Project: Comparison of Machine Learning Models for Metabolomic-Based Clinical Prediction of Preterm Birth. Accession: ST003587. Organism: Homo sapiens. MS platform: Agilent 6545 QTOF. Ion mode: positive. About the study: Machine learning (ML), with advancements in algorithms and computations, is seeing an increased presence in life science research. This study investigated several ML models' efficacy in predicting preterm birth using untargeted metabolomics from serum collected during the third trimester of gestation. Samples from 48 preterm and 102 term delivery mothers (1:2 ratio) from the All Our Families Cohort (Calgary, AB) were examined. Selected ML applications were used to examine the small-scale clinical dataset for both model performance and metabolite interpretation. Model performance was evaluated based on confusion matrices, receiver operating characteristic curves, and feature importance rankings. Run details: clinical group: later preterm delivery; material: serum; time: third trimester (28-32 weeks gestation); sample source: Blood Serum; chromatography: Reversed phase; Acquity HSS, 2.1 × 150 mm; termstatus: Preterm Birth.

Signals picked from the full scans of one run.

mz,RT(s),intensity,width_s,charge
451.251,289,3.6e4,3,1
241.104,290,1.1e4,4,1
421.239,290,5.2e3,5,1
225.073,292,3.0e4,4,1
943.562,292,2.7e4,15,1
116.107,292,4.5e4,3,1
225.109,292,5.3e3,5,1
239.125,295,2.5e4,3,1
347.203,295,1.6e4,7,1
495.276,297,1.2e4,3,1
191.068,298,1.9e4,4,1
213.146,299,9.4e3,3,1
193.084,303,5.7e4,3,1
111.080,303,5.2e3,4,1
255.120,303,2.6e4,3,1
205.083,303,1.5e4,3,1
391.229,305,1.2e4,7,1
199.094,305,5.3e3,3,1
273.167,306,2.4e5,5,1
128.107,306,2.5e4,6,1
207.063,308,7.8e3,3,1
271.151,311,1.6e4,11,1
142.122,312,3.3e4,3,1
188.083,313,1.2e4,3,-
251.125,313,1.1e4,8,1
435.255,313,9.3e3,6,1
271.114,313,5.3e3,3,1
239.088,314,7.0e3,4,1
229.141,315,2.2e5,11,1
709.776,316,2.7e4,3,2
698.786,316,2.6e4,3,2
717.759,316,1.9e4,3,2
720.767,316,1.6e4,4,2
130.122,316,8.4e3,3,1
271.151,318,9.9e4,4,1
261.109,319,1.1e4,3,1
479.281,320,5.8e3,7,-
227.125,322,5.5e3,5,1
361.219,323,1.0e4,8,-
111.080,324,1.2e4,9,1
223.130,324,5.4e3,3,1
285.130,324,5.2e3,3,1
193.084,325,4.3e4,11,1
219.099,325,6.3e3,4,1
237.110,326,5.1e3,5,-
185.115,327,5.7e5,4,1
163.133,327,5.9e3,3,1
241.204,329,1.5e4,3,2
191.068,329,7.4e3,4,1
405.245,330,1.4e4,8,1
313.161,330,1.6e4,3,1
255.120,332,2.2e4,4,1
257.136,335,2.5e5,6,1
241.068,335,1.8e4,4,1
249.109,337,6.7e3,9,1
285.166,337,1.1e4,3,1
449.271,338,1.2e4,8,1
221.078,338,8.7e3,3,1
131.002,338,6.7e3,5,-
271.115,338,5.2e3,4,1
173.117,338,6.4e4,3,1
305.161,338,1.9e4,2,2
275.080,338,1.1e4,4,1
213.110,338,8.1e3,4,1
135.555,338,6.6e3,5,-
191.128,338,5.5e3,3,1
195.099,338,5.1e4,3,1
210.101,338,4.2e4,3,2
251.138,340,2.7e4,3,1
179.104,341,2.1e4,3,1
128.107,341,5.8e3,3,1
493.297,343,9.6e3,7,1
229.141,343,1.1e5,3,1
287.146,344,3.5e4,3,1
285.167,346,2.4e5,3,1
255.120,346,4.7e4,5,1
205.060,347,3.8e4,3,1
331.209,348,2.2e4,6,1
537.323,348,6.3e3,8,1
221.115,349,1.4e4,2,1
249.109,349,5.7e3,3,1
275.080,351,3.5e4,6,1
305.162,351,3.9e5,4,2
210.102,351,2.8e5,4,2
213.110,351,8.4e4,5,1
173.118,351,7.8e4,4,1
465.200,351,7.7e4,4,1
482.190,351,3.2e4,4,1
434.159,351,1.8e4,4,1
292.070,351,1.6e4,4,1
247.085,351,1.2e4,4,1
191.128,351,1.0e4,4,1
405.205,351,1.0e4,4,1
297.172,351,6.8e3,4,2
307.157,351,5.6e3,4,2
218.087,351,5.2e3,4,2
130.123,354,8.0e4,3,1
221.115,355,2.4e4,3,1
135.555,355,1.2e4,10,-
131.002,355,8.0e3,10,-
171.149,355,5.1e4,3,1
193.131,355,4.7e4,3,1
239.125,355,9.5e3,5,1
199.131,357,4.6e4,3,1
285.166,357,1.4e4,4,1
233.078,357,1.0e4,3,1
419.260,359,7.8e3,8,1
243.157,361,5.4e3,5,1
203.104,363,1.0e4,3,1
213.110,364,1.4e4,4,1
463.287,364,9.6e3,9,1
199.131,365,3.3e5,4,1
269.136,366,4.3e4,4,1
507.313,367,8.7e3,8,1
239.089,368,1.8e4,3,1
213.110,370,2.0e4,3,1
204.099,370,5.5e3,3,1
551.339,372,8.0e3,8,1
595.365,375,6.0e3,8,1
221.114,376,9.4e3,4,1
205.131,377,1.1e4,4,1
269.136,378,3.8e4,3,1
144.138,378,2.8e4,3,1
267.120,379,1.4e4,3,1
389.250,386,8.1e3,6,-
180.102,386,3.2e4,3,1
293.135,387,9.0e3,4,1
315.177,387,4.6e4,5,1
191.104,391,5.8e3,16,-
237.146,394,8.3e3,8,1
521.328,394,6.0e3,8,-
194.118,395,2.2e5,4,1
148.112,395,1.6e4,3,1
227.104,395,5.6e3,3,1
224.128,397,1.6e4,3,1
233.114,397,9.9e3,4,1
255.156,398,1.4e4,5,1
283.151,398,3.6e4,4,1
565.354,398,6.0e3,9,1
609.381,400,5.8e3,9,1
241.177,401,1.9e4,3,1
263.161,405,8.0e3,3,1
237.109,408,8.1e3,4,1
144.139,408,2.7e4,3,1
269.136,411,1.9e4,3,1
311.182,411,2.3e4,3,1
235.131,415,1.5e5,6,1
225.110,416,3.7e4,3,1
247.092,416,1.1e4,3,1
141.554,416,7.8e3,4,-
185.117,416,6.2e3,3,1
266.172,417,1.2e4,3,1
237.146,417,1.1e4,5,1
241.119,417,6.1e3,3,1
213.147,418,1.1e4,4,1
299.110,419,1.7e4,3,1
447.292,424,9.4e3,6,1
261.109,424,6.3e3,3,1
213.147,426,1.7e5,4,1
279.156,426,1.9e4,4,1
315.177,427,2.7e4,3,1
205.120,430,5.5e3,4,1
177.583,431,9.9e3,3,2
297.168,432,8.3e5,4,1
257.175,432,3.8e4,3,1
275.185,432,3.4e4,3,1
319.148,432,8.1e3,4,1
571.344,432,6.5e3,2,1
201.148,436,1.5e4,3,1
238.133,436,1.2e4,3,2
149.570,436,9.1e3,4,-
303.111,436,6.6e3,4,1
213.146,441,9.0e3,4,1
207.136,441,1.0e5,3,1
261.110,441,5.0e5,4,1
395.203,442,5.2e4,4,1
227.126,444,2.2e5,3,1
274.273,444,1.0e4,3,1
303.111,446,3.5e4,5,1
490.221,446,1.9e4,3,1
347.209,446,2.1e5,3,2
238.133,446,1.6e5,4,2
241.141,446,6.4e4,4,1
521.263,446,4.8e4,3,1
201.148,446,2.8e4,4,1
538.253,446,2.0e4,3,1
320.101,446,1.3e4,5,1
219.159,446,1.0e4,4,1
251.125,447,9.6e3,6,1
149.570,448,2.4e4,8,1
131.001,449,6.1e3,8,-
237.146,450,1.1e4,4,-
263.161,451,1.1e4,4,1
283.151,451,5.6e4,3,1
407.203,454,7.6e3,3,1
207.135,454,6.1e3,4,-
302.214,456,6.4e3,3,1
214.120,457,4.3e4,3,1
192.138,457,3.8e4,3,1
505.334,460,9.6e3,6,1
286.143,460,7.3e3,3,1
277.141,461,9.1e3,4,1
355.209,462,4.8e4,4,1
250.178,463,4.1e4,8,1
253.140,463,9.8e3,4,1
279.156,464,5.7e3,5,1
231.063,464,5.3e3,4,1
259.093,465,6.0e3,4,1
311.182,465,2.5e4,3,1
208.133,465,9.8e3,3,1
451.229,466,7.2e3,3,1
351.177,466,8.5e3,3,1
255.167,468,7.2e3,4,1
263.161,468,6.1e3,7,1
349.197,470,6.6e3,4,1
158.154,471,3.5e4,3,1
351.215,471,5.5e3,3,1
391.208,472,1.0e4,3,1
447.290,474,6.0e3,11,1
403.265,475,6.0e3,10,1
149.514,477,1.8e4,4,-
170.028,477,1.2e4,4,2
241.029,478,1.3e4,4,1
224.074,478,2.0e4,4,1
303.156,479,1.3e4,3,1
407.204,479,1.7e5,4,1
271.188,481,2.5e4,4,1
297.167,485,1.3e4,3,1
407.204,487,1.2e5,3,1
255.156,489,8.2e3,4,1
472.302,492,8.9e3,3,1
263.161,493,2.5e4,4,1
299.146,494,7.8e3,4,1
240.120,494,6.1e3,4,1
563.375,494,8.0e3,7,1
220.134,495,4.8e5,4,1
174.128,495,1.1e5,4,1
405.187,495,5.1e3,4,1
409.162,496,6.0e4,3,1
325.198,498,2.2e4,3,1
172.170,500,3.0e4,3,1
254.120,502,1.1e4,3,1
204.091,503,1.3e4,3,2
311.146,503,5.4e3,6,1
391.209,503,8.0e5,3,1
759.429,503,5.9e4,2,1
369.226,503,2.5e4,3,1
263.161,503,2.0e4,3,1
351.216,503,2.0e4,3,1
386.253,503,1.6e4,2,1
277.179,504,8.6e3,4,1
367.172,504,8.7e3,3,1
245.079,505,3.9e5,4,1
149.024,505,7.2e4,3,1
177.055,505,2.4e4,3,1
223.097,505,1.5e4,3,1
151.539,505,9.4e3,4,2
467.166,505,6.9e3,3,1
299.182,506,8.5e3,4,1
505.333,508,6.2e3,11,1
461.307,511,7.5e3,10,1
209.153,512,6.7e3,4,1
222.150,513,4.6e5,3,1
176.143,513,2.5e4,3,1
437.193,516,3.7e4,3,1
473.145,516,5.8e3,8,-
417.281,516,6.8e3,9,1
333.166,518,8.5e3,3,1
277.177,521,2.8e4,4,1
311.183,522,3.0e5,4,1
289.200,522,7.7e3,3,1
383.240,523,1.5e5,4,1
309.159,526,1.2e4,3,1
621.417,528,5.8e3,7,1
391.209,529,2.4e5,3,1
777.394,531,1.7e4,3,1
254.100,531,6.2e3,4,2
409.175,531,5.0e5,4,1
387.193,531,7.7e4,3,1
795.361,531,6.0e4,3,1
233.587,532,1.0e4,4,2
194.118,532,6.1e3,4,1
607.401,536,6.4e3,10,-
425.214,538,1.1e4,3,1
415.211,540,2.0e4,3,1
437.194,540,3.9e5,4,1
432.237,540,1.3e4,3,1
851.396,540,6.5e3,3,1
453.166,540,5.8e3,4,1
563.375,541,8.1e3,10,1
468.307,541,1.6e4,4,1
270.149,544,7.2e4,3,1
236.165,547,3.3e5,6,1
519.349,547,1.0e4,10,1
190.159,547,1.1e4,6,1
473.145,548,6.5e3,9,1
518.323,550,9.4e3,4,-
517.172,552,1.0e5,3,1
475.323,552,9.6e3,8,1
467.261,553,1.2e4,3,1
437.193,554,1.4e4,3,-
249.183,557,2.0e5,4,1
227.200,557,5.1e3,4,1
335.182,558,6.9e4,4,1
494.323,561,2.1e4,5,1
516.305,561,5.6e3,4,1
709.469,562,6.4e3,11,-
437.192,563,2.2e4,4,1
253.141,563,5.0e4,4,1
274.180,565,6.5e3,3,1
276.196,566,2.4e5,4,1
219.115,566,1.0e4,4,2
161.096,566,7.2e3,4,1
198.601,566,7.0e3,4,2
366.164,566,6.4e3,3,1
665.443,567,8.8e3,10,1
249.182,571,5.7e3,5,-
368.115,571,2.2e4,3,1
346.133,571,1.0e4,4,1
359.218,571,6.3e3,4,1
483.302,571,5.9e3,12,2
332.138,571,5.1e3,4,1
520.339,572,7.2e4,4,1
542.321,572,2.9e4,4,1
279.646,572,9.4e3,5,2
621.417,573,9.9e3,10,-
544.338,575,7.9e3,4,1
461.289,576,7.4e3,11,2
525.302,578,2.2e4,5,1
478.292,579,2.2e4,3,1
500.273,579,5.5e3,3,1
453.245,579,1.1e4,3,1
577.391,580,1.0e4,9,1
439.276,580,7.1e3,10,2
502.292,580,1.1e4,3,1
610.307,582,5.6e3,5,1
542.322,583,4.9e5,5,1
279.647,583,4.4e4,5,2
539.312,583,1.4e4,4,2
801.987,583,5.9e3,3,2
520.340,583,5.4e5,5,1
544.338,584,8.7e4,4,1
104.107,584,6.8e3,6,-
566.321,585,6.7e4,4,1
291.646,585,6.2e3,6,2
241.177,587,4.2e4,4,1
417.263,588,5.8e3,14,2
411.271,589,6.9e3,3,1
533.365,589,8.1e3,8,1
395.250,591,5.7e3,10,2
767.511,591,5.3e3,10,1
534.337,592,6.5e3,11,2
496.339,594,5.8e4,5,1
518.321,594,1.8e4,4,1
267.647,594,8.5e3,4,2
512.323,595,7.4e3,13,2
723.485,597,8.9e3,10,1
310.157,598,6.9e4,3,1
291.196,598,2.2e5,4,1
276.159,598,8.5e4,4,1
331.187,598,7.4e3,4,1
185.588,598,6.1e3,4,2
347.182,599,4.7e4,3,1
490.310,601,9.1e3,10,2
454.292,602,2.0e4,4,1
679.459,604,1.0e4,9,1
468.297,604,8.8e3,12,2
496.340,607,4.7e5,6,1
518.322,607,4.0e5,6,1
267.647,607,3.7e4,6,2
515.313,607,1.2e4,4,2
991.671,607,1.2e4,3,1
765.987,607,5.9e3,4,2
104.107,608,6.3e3,7,-
546.354,609,2.3e4,4,1
568.337,609,2.2e4,4,1
289.154,610,1.9e4,4,1
635.433,611,7.1e3,9,-
446.284,614,8.7e3,11,2
522.354,615,7.1e3,5,1
563.357,616,5.6e3,12,2
541.344,618,7.4e3,12,1
424.271,619,7.1e3,11,2
480.307,621,6.7e3,4,1
235.170,621,4.8e4,3,1
178.088,621,5.6e3,4,2
309.206,623,2.6e4,3,1
331.187,623,1.0e4,3,1
194.593,623,6.2e3,4,2
519.331,623,7.2e3,13,-
553.334,625,5.8e4,4,1
269.208,626,2.6e4,4,1
544.337,627,4.1e4,4,1
313.234,627,1.6e4,3,1
280.654,627,1.0e4,6,2
522.355,627,9.4e4,5,1
357.260,628,6.8e3,3,1
481.277,630,8.3e4,3,1
299.161,630,2.3e4,4,1
322.237,630,7.5e3,3,1
